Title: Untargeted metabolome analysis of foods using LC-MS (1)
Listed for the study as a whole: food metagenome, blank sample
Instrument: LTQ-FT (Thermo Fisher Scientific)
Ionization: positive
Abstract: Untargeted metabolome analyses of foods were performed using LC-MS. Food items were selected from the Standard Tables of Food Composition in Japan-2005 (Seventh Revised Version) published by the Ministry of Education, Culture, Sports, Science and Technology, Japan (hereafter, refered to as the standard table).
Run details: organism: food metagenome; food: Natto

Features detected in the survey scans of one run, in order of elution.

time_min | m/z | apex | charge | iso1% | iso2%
42.28 | 825.341 | 1.5e6 | 1 | 41 | 13
42.28 | 661.358 | 1.5e6 | - | - | -
42.35 | 313.155 | 2.8e6 | - | - | -
42.42 | 837.400 | 2.3e6 | 1 | 43 | -
42.48 | 770.430 | 6.2e6 | 1 | 42 | 11
42.48 | 758.383 | 1.5e6 | 2 | 81 | -
42.55 | 644.852 | 2.0e6 | 2 | 81 | -
42.62 | 344.254 | 8.3e6 | 1 | 18 | -
42.62 | 378.239 | 7.2e6 | 1 | 23 | -
42.62 | 721.487 | 2.2e6 | - | - | -
42.62 | 472.313 | 2.1e6 | - | - | -
42.62 | 687.502 | 1.6e6 | 1 | 40 | -
42.68 | 983.442 | 1.4e6 | 2 | 84 | -
42.81 | 315.228 | 7.0e6 | 1 | 15 | -
42.81 | 610.287 | 4.7e6 | 1 | 40 | 9
42.81 | 817.448 | 1.9e6 | 1 | 48 | 9
42.87 | 731.899 | 4.0e6 | 1 | 35 | -
42.87 | 408.250 | 3.2e6 | 1 | 28 | -
42.87 | 523.751 | 2.8e6 | 2 | 61 | -
42.87 | 1046.496 | 1.6e6 | 1 | 58 | 20
42.94 | 512.344 | 2.0e6 | 1 | 32 | -
43.01 | 400.187 | 1.7e6 | 1 | 22 | -
43.01 | 376.224 | 1.7e6 | 1 | 22 | -
43.15 | 625.393 | 5.5e6 | 1 | 35 | -
43.15 | 694.388 | 2.0e6 | 2 | 89 | -
43.15 | 499.201 | 1.4e6 | 1 | 28 | -
43.22 | 576.304 | 6.3e6 | 1 | 34 | -
43.29 | 737.327 | 2.4e6 | 1 | 39 | -
43.29 | 427.198 | 1.4e6 | - | - | -
43.29 | 732.345 | 1.3e6 | 1 | 35 | -
43.35 | 318.181 | 8.6e6 | 1 | 18 | -
43.35 | 358.270 | 4.6e6 | 1 | 22 | -
43.35 | 493.300 | 1.8e6 | 1 | 31 | -
43.41 | 378.239 | 5.4e6 | 1 | 19 | -
43.47 | 572.365 | 2.1e7 | 1 | 31 | 6
43.47 | 631.309 | 4.0e6 | 1 | 33 | -
43.47 | 405.214 | 2.4e6 | 1 | 20 | -
43.54 | 604.335 | 1.3e6 | - | - | -
43.67 | 441.307 | 4.1e6 | 1 | 24 | -
43.67 | 315.228 | 3.1e6 | 1 | 17 | -
43.67 | 526.361 | 3.0e6 | 1 | 31 | -
43.74 | 613.393 | 5.2e6 | 1 | 34 | -
43.74 | 804.919 | 2.2e6 | 2 | 94 | -
43.81 | 987.554 | 5.2e6 | 1 | 56 | 11
43.94 | 572.366 | 8.3e6 | 1 | 31 | -
43.94 | 349.212 | 2.2e6 | 1 | 17 | -
44.01 | 857.465 | 3.2e6 | 1 | 45 | -
44.01 | 447.260 | 1.7e6 | 1 | 27 | -
44.08 | 945.504 | 2.3e6 | 2 | 104 | -
44.08 | 595.166 | 2.0e6 | 1 | 28 | -
44.08 | 384.192 | 1.6e6 | 1 | 21 | -
44.08 | 675.374 | 1.5e6 | 1 | 39 | -
44.15 | 315.228 | 3.1e6 | - | - | -
44.15 | 497.240 | 2.0e6 | - | - | -
44.15 | 683.435 | 1.4e6 | 1 | 46 | -
44.28 | 570.332 | 5.8e6 | 1 | 31 | -
44.34 | 467.232 | 1.5e7 | 1 | 25 | 6
44.34 | 472.256 | 3.5e6 | 1 | 30 | -
44.34 | 568.241 | 2.5e6 | 1 | 29 | 6
44.40 | 378.239 | 5.4e6 | 1 | 24 | 3
44.46 | 857.464 | 1.5e6 | - | - | -
44.53 | 493.266 | 6.0e6 | 1 | 26 | 6
44.53 | 605.367 | 3.6e6 | 1 | 34 | -
44.53 | 588.273 | 1.5e6 | 2 | 72 | -
44.59 | 647.377 | 1.5e6 | 1 | 42 | -
44.66 | 358.270 | 7.9e6 | 1 | 21 | 2
44.66 | 715.534 | 2.0e6 | 1 | 46 | -
44.66 | 481.209 | 1.6e6 | 1 | 29 | -
44.66 | 656.366 | 1.5e6 | 1 | 37 | -
44.73 | 562.288 | 4.5e6 | 1 | 33 | 7
44.73 | 811.495 | 1.7e6 | - | - | -
44.85 | 686.391 | 2.0e6 | 1 | 38 | 14
44.92 | 706.273 | 1.4e6 | 1 | 39 | -
45.03 | 378.239 | 3.0e6 | 1 | 23 | -
45.17 | 696.304 | 4.6e6 | 1 | 35 | -
45.24 | 824.764 | 2.7e6 | 3 | 138 | -
45.24 | 911.529 | 1.7e6 | 1 | 54 | -
45.32 | 792.344 | 2.3e6 | 2 | 78 | -
45.32 | 521.298 | 1.5e6 | - | - | -
45.40 | 540.376 | 2.8e6 | 1 | 33 | -
45.40 | 455.323 | 1.5e6 | - | - | -
45.40 | 514.361 | 1.3e6 | 1 | 20 | -
45.45 | 392.255 | 4.0e6 | 1 | 24 | -
45.45 | 592.372 | 2.4e6 | 1 | 37 | -
45.45 | 769.847 | 1.9e6 | 2 | 90 | -
45.51 | 358.270 | 7.5e6 | 1 | 18 | -
45.51 | 756.828 | 1.7e6 | 2 | 81 | -
45.51 | 568.324 | 1.6e6 | 3 | 90 | -
45.69 | 552.376 | 9.7e6 | 1 | 33 | 6
45.79 | 1269.618 | 6.5e6 | 1 | 67 | 26
45.84 | 475.292 | 2.2e6 | 1 | 28 | -
45.97 | 679.404 | 4.0e6 | 1 | 35 | -
46.07 | 478.291 | 2.8e6 | 1 | 22 | -
46.13 | 433.113 | 1.8e7 | 1 | 23 | 5
46.13 | 865.221 | 4.2e6 | 1 | 47 | 14
46.13 | 706.305 | 1.8e6 | 2 | 76 | -
46.26 | 954.569 | 3.7e6 | 1 | 55 | 17
46.32 | 517.135 | 1.1e7 | 1 | 29 | 6
46.32 | 392.254 | 3.7e6 | 1 | 25 | -
46.43 | 410.208 | 4.5e6 | 1 | 25 | -
